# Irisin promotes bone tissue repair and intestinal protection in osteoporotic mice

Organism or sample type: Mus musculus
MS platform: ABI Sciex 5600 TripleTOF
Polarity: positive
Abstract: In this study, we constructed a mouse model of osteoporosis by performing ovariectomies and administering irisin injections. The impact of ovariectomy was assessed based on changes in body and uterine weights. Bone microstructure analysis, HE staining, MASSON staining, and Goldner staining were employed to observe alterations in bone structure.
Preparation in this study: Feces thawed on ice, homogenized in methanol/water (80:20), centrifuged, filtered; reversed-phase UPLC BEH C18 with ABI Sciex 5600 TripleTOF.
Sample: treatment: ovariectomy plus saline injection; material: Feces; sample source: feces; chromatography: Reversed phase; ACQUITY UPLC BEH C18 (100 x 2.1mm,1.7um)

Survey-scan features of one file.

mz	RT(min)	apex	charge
189.1601	0.79	1.9e6	-
150.0765	0.79	1.7e6	-
279.0485	0.79	1.4e6	-
255.2186	0.79	1.3e6	-
155.0193	0.79	1.2e6	-
143.5515	0.79	1.1e6	-
224.1763	0.79	9.0e5	-
246.1819	0.79	8.9e5	-
133.5612	0.80	7.0e6	-
140.0684	0.80	7.0e6	-
134.0814	0.80	6.9e6	-
351.0695	0.80	5.6e6	-
86.0607	0.80	5.2e6	-
170.0581	0.80	4.7e6	-
323.0745	0.80	4.2e6	-
302.2443	0.80	4.1e6	-
249.0380	0.80	3.2e6	-
183.0504	0.80	3.2e6	-
144.1260	0.80	3.2e6	-
173.0424	0.80	3.1e6	-
150.0065	0.80	3.0e6	-
152.0224	0.80	2.9e6	-
184.0457	0.80	2.9e6	-
307.1006	0.80	2.8e6	-
326.0313	0.80	2.8e6	-
233.0637	0.80	2.6e6	-
128.0451	0.80	2.6e6	-
154.0843	0.80	2.5e6	-
246.0961	0.80	2.3e6	-
310.0571	0.80	1.9e6	-
235.2021	0.80	1.9e6	-
278.1605	0.80	1.9e6	-
200.0446	0.80	1.8e6	-
215.6553	0.80	1.8e6	-
182.0929	0.80	1.8e6	-
194.1027	0.80	1.8e6	-
134.1177	0.80	1.7e6	-
116.5372	0.80	1.7e6	-
134.0328	0.80	1.6e6	-
304.0801	0.80	1.4e6	-
